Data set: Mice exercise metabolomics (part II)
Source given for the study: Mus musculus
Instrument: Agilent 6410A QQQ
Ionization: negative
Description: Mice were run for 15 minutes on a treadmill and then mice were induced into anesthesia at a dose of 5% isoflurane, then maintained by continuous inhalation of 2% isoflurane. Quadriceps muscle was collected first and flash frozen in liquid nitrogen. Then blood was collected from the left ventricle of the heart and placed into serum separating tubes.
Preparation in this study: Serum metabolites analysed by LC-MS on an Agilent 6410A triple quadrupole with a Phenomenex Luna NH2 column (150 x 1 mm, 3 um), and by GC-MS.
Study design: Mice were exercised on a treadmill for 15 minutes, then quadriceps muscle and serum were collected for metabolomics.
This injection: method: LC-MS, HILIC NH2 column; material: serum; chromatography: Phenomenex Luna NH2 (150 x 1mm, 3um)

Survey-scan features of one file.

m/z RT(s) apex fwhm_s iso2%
311.915 1914 7.3e2 21 -
336.904 1916 1.9e3 11 -
274.055 1916 1.1e3 29 -
332.922 1916 7.8e2 11 -
250.045 1917 8.8e2 17 -
334.151 1917 7.4e2 32 -
259.927 1917 6.8e2 13 -
195.814 1919 1.6e3 36 -
214.920 1919 8.8e2 13 -
271.162 1919 8.6e2 23 -
234.008 1921 9.2e2 42 -
310.903 1921 7.7e2 45 -
230.987 1922 1.0e3 11 -
199.173 1923 1.1e3 57 -
314.909 1924 1.1e3 21 -
160.844 1924 8.0e2 33 -
435.082 1924 7.1e2 12 -
143.109 1925 1.8e3 12 -
193.058 1927 1.8e3 5 -
115.078 1927 1.7e3 13 -
174.957 1927 9.8e2 81 -
259.923 1927 7.5e2 21 -
275.111 1928 7.4e2 20 -
314.906 1929 9.9e2 17 -
311.911 1929 7.6e2 21 -
855.977 1929 7.2e2 59 -
198.955 1929 7.1e2 13 -
176.046 1932 2.1e3 14 -
146.026 1932 6.8e2 6 -
250.982 1933 7.1e2 24 -
135.974 1934 9.1e2 24 -
271.091 1934 7.9e2 6 -
331.920 1934 7.3e2 9 -
257.926 1935 1.0e3 27 -
380.977 1935 7.1e2 9 -
280.985 1936 1.1e3 18 -
199.807 1937 1.2e3 13 -
177.044 1937 1.2e3 7 -
211.933 1937 6.9e2 18 -
136.938 1938 1.3e3 85 -
130.995 1939 1.1e3 43 -
141.019 1939 8.1e2 41 -
326.029 1939 7.7e2 13 -
364.890 1941 9.6e2 33 -
325.021 1942 1.7e3 57 -
211.067 1942 7.1e2 25 -
272.886 1943 1.4e3 86 -
177.047 1943 1.2e3 7 -
241.220 1943 9.3e2 51 -
286.106 1945 8.7e2 17 -
364.896 1945 7.1e2 5 -
234.004 1946 8.9e2 8 -
180.994 1946 8.5e2 14 -
174.961 1946 7.7e2 10 -
230.988 1947 1.0e3 27 -
332.918 1947 1.0e3 85 -
326.035 1947 8.5e2 10 -
287.915 1948 1.2e3 35 -
330.084 1948 7.8e2 19 -
160.847 1948 7.1e2 17 -
336.901 1949 2.2e3 100 -
209.071 1949 1.1e3 83 -
364.891 1949 8.0e2 6 -
271.087 1949 7.5e2 18 -
225.085 1951 7.4e2 7 -
280.988 1951 6.8e2 11 -
211.933 1952 8.8e2 21 -
136.895 1953 8.1e2 57 -
356.996 1953 6.8e2 34 -
329.097 1954 9.6e2 43 -
292.893 1954 9.6e2 34 -
314.909 1954 8.9e2 18 -
327.018 1954 8.2e2 38 -
325.020 1955 1.6e3 17 -
195.039 1955 7.5e2 32 -
227.204 1957 1.4e3 101 -
311.911 1957 7.2e2 14 -
337.903 1957 7.1e2 17 -
257.928 1958 9.1e2 24 -
234.006 1958 7.3e2 8 -
208.074 1959 2.1e3 79 -
199.807 1959 1.4e3 101 -
280.986 1959 1.0e3 33 -
233.000 1959 1.0e3 7 -
967.998 1959 8.3e2 11 -
177.043 1960 9.8e2 30 -
214.917 1962 1.0e3 81 -
339.036 1963 1.6e3 124 -
330.976 1963 9.3e2 41 -
180.991 1963 9.2e2 38 -
330.084 1963 8.5e2 18 -
129.095 1964 1.0e3 77 -
435.085 1965 7.7e2 22 -
263.059 1966 1.5e3 61 -
129.097 1966 9.8e2 5 -
284.271 1966 7.3e2 20 -
311.916 1966 6.9e2 12 -
314.907 1967 9.6e2 21 -
250.047 1967 7.5e2 4 -
271.090 1968 7.1e2 18 -
208.071 1970 1.7e3 8 -
265.151 1970 1.0e3 28 -
284.269 1970 1.0e3 11 -
292.893 1970 9.0e2 22 -
329.093 1970 7.2e2 20 -
287.914 1971 1.1e3 40 -
241.221 1972 1.0e3 49 -
310.903 1972 8.3e2 9 -
198.955 1972 6.9e2 15 -
275.109 1973 7.4e2 25 -
211.936 1973 6.9e2 14 -
394.976 1974 6.8e2 66 -
190.016 1974 6.8e2 28 -
234.925 1975 1.7e3 44 -
257.927 1975 1.0e3 50 -
230.987 1975 9.7e2 7 -
234.003 1977 8.0e2 26 -
211.065 1977 7.2e2 7 -
325.023 1978 1.5e3 38 -
173.960 1979 1.0e3 42 -
330.081 1979 8.3e2 13 -
177.043 1980 1.2e3 11 -
347.093 1980 7.4e2 20 -
274.054 1981 1.3e3 20 -
284.272 1981 8.0e2 20 -
271.157 1981 7.9e2 7 -
209.937 1982 1.5e3 58 -
193.056 1983 2.1e3 106 -
325.020 1983 1.6e3 10 -
235.182 1984 1.2e3 11 -
176.050 1985 2.0e3 7 -
199.172 1985 9.9e2 40 -
444.982 1985 9.0e2 25 -
396.868 1985 7.2e2 10 -
341.034 1985 7.2e2 54 -
968.003 1988 7.7e2 26 -
423.097 1989 7.1e2 7 -
209.938 1990 1.2e3 16 -
274.055 1991 1.2e3 9 -
230.988 1991 1.1e3 21 -
234.006 1991 7.5e2 20 -
129.093 1992 1.3e3 61 -
235.185 1992 1.2e3 13 -
326.031 1992 8.0e2 74 -
336.901 1993 1.9e3 18 -
259.923 1993 8.2e2 26 -
330.086 1993 7.8e2 33 -
330.976 1995 8.5e2 16 -
214.914 1995 7.7e2 17 -
250.044 1996 8.0e2 12 -
174.957 1998 1.1e3 50 -
280.983 1998 8.0e2 14 -
311.912 1998 7.5e2 36 -
196.906 1999 9.8e2 42 -
180.993 1999 8.0e2 16 -
356.994 1999 6.9e2 32 -
331.098 2000 7.9e2 27 -
211.066 2002 9.7e2 29 -
435.088 2002 8.0e2 9 -
327.020 2003 9.4e2 14 -
365.033 2004 8.0e2 37 -
135.973 2004 7.4e2 54 -
364.891 2005 9.9e2 117 -
234.924 2008 1.9e3 80 -
233.927 2008 1.7e3 28 -
199.172 2009 1.1e3 87 -
330.975 2009 9.0e2 49 -
329.091 2009 8.2e2 14 -
435.086 2009 7.4e2 44 -
209.935 2010 1.4e3 36 -
271.162 2010 9.6e2 12 -
234.003 2010 8.3e2 8 -
968.004 2010 7.7e2 26 -
225.078 2010 6.9e2 8 -
316.060 2014 7.9e2 8 -
257.931 2015 9.1e2 15 -
233.925 2016 1.9e3 21 -
265.155 2017 1.1e3 13 -
331.103 2018 7.8e2 10 -
263.059 2019 1.1e3 21 -
209.069 2019 1.0e3 54 -
180.996 2019 7.2e2 9 -
235.183 2020 1.3e3 35 -
162.841 2020 1.1e3 41 -
195.035 2020 7.1e2 27 -
234.008 2020 7.0e2 13 -
329.096 2021 9.8e2 15 -
134.899 2022 1.6e3 15 -
227.206 2022 1.1e3 8 -
271.087 2022 8.4e2 56 -
130.994 2023 1.2e3 20 -
211.931 2023 7.1e2 16 -
190.015 2023 7.0e2 20 -
339.033 2024 1.0e3 12 -
130.997 2025 1.1e3 11 -
136.893 2026 1.0e3 24 -
214.917 2026 9.4e2 64 -
250.981 2026 6.9e2 26 -
233.928 2027 1.7e3 33 -
174.959 2027 9.4e2 12 -
